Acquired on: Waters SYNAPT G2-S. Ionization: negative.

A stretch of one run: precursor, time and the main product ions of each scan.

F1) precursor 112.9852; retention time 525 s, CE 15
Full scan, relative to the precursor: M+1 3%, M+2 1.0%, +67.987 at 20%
mass,intensity
100.091,124
99.931,187
99.926,1000

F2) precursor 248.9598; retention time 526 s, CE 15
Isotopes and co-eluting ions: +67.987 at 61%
mass,intensity
99.926,1000

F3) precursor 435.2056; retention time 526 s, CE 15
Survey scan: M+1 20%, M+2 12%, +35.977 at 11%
mass,intensity
370.732,319
349.263,447
315.256,880
304.986,468
300.009,1000
297.242,532
272.787,340
268.786,426
258.887,553
168.867,319
163.894,298
145.085,447

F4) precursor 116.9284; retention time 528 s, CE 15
mass,intensity
116.929,212
110.966,66
100.924,143
99.927,1000
92.028,55
91.035,73
62.912,53
53.018,38

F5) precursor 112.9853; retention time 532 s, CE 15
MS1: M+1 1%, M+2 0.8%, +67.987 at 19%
mass,intensity
99.926,1000
91.128,247
90.899,150
67.967,220
64.051,156

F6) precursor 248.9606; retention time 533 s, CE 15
mass,intensity
201.020,942
184.002,944
96.962,1000
53.930,639

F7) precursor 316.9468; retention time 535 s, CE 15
mass,intensity
250.838,676
230.988,406
222.075,757
217.819,784
201.853,487
200.958,406
199.847,1000
196.088,487
120.899,514
112.985,703
99.929,688
96.962,784
94.104,459
80.941,432

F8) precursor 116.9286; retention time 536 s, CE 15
mass,intensity
116.930,892
109.989,381
101.975,107
100.927,328
100.032,236
100.006,259
99.927,1000
99.922,539
95.128,282
77.889,396
75.922,122
74.916,160

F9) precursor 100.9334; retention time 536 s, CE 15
mass,intensity
83.930,1000
56.174,665

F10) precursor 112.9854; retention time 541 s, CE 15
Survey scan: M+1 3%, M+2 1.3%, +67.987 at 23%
mass,intensity
100.920,165
100.863,165
100.124,165
99.926,1000
92.977,165
91.860,186
61.940,186

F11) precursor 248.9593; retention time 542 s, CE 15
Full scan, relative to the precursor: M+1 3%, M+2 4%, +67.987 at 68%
mass,intensity
234.112,500
205.120,861
191.951,472
183.998,972
148.894,750
116.928,1000
101.046,417

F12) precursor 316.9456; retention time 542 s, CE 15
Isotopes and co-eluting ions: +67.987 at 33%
mass,intensity
288.171,226
262.065,306
233.023,403
219.951,242
200.851,532
191.064,564
136.896,258
116.930,1000
112.985,242
96.959,436
76.992,242

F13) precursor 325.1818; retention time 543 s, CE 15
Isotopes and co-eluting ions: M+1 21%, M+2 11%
mass,intensity
325.180,614
239.109,183
239.074,99
236.075,129
197.023,94
195.765,74
184.017,625
183.011,1000
171.006,129
167.858,89
119.051,213
112.985,84
109.068,228
79.958,84

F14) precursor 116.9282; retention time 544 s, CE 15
mass,intensity
116.928,76
104.044,57
101.923,84
100.928,84
99.926,1000
87.100,129
82.885,95
71.939,194
65.985,122
62.909,114

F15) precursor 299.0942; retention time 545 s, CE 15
mass,intensity
299.095,698
297.241,415
282.979,358
281.249,943
279.305,472
269.736,679
253.255,302
230.828,396
197.027,1000
184.014,302
161.889,604
138.908,353
127.113,528
93.035,755

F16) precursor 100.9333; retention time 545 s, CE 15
mass,intensity
52.307,1000

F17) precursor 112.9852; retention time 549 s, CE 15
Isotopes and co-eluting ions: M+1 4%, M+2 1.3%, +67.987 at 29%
mass,intensity
100.138,125
99.926,1000
61.928,181

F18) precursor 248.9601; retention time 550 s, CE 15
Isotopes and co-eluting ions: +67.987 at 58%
mass,intensity
155.988,1000
148.898,718
112.985,667
100.934,1000

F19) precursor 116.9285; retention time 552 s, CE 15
mass,intensity
116.932,570
100.928,135
100.924,93
99.927,1000
83.930,98
65.983,202
65.978,98

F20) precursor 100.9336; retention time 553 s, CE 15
mass,intensity
100.931,471
99.925,1000

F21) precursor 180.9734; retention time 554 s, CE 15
mass,intensity
166.870,1000
124.461,292
85.556,292

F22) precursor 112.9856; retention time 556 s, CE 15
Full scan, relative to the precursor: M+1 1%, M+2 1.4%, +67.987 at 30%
mass,intensity
103.116,846
99.925,1000
97.934,359
92.045,564
83.897,385
72.947,587
63.907,872
62.999,641

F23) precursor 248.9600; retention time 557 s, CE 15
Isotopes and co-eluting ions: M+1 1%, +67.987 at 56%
mass,intensity
204.977,444
204.962,444
162.963,1000
116.928,806

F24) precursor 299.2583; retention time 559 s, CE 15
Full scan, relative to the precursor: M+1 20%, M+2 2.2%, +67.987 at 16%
mass,intensity
284.800,413
282.253,717
274.775,935
215.096,326
211.206,522
197.027,326
196.903,457
188.996,348
172.015,696
154.944,391
145.061,500
116.928,565
115.920,1000
96.938,457

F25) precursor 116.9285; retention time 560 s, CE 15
mass,intensity
116.932,172
116.928,219
111.887,192
101.924,332
100.956,283
100.926,264
99.929,474
99.925,1000
82.888,330
75.040,240
64.097,161
59.011,322
57.016,156
50.080,342

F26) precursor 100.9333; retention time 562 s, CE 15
mass,intensity
99.926,1000

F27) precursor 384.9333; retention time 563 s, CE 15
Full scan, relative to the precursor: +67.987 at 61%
mass,intensity
314.040,745
272.996,404
272.891,532
243.823,426
243.128,362
213.192,404
206.899,553
198.103,383
185.047,553
167.052,383
138.906,468
136.896,489
116.928,1000
116.062,590

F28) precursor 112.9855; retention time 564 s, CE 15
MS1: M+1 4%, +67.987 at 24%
mass,intensity
99.926,1000
99.047,86
95.899,167
83.932,151
81.959,161
74.949,134
70.981,134

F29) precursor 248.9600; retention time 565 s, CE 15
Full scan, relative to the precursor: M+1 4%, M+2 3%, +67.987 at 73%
mass,intensity
234.114,643
207.073,857
191.031,1000
116.932,1000
112.986,964

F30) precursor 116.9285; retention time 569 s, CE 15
mass,intensity
116.928,308
102.089,59
101.923,65
100.935,85
100.930,98
100.924,225
100.084,133
99.926,1000
89.991,59
88.025,62
85.916,74
80.992,101
70.073,59
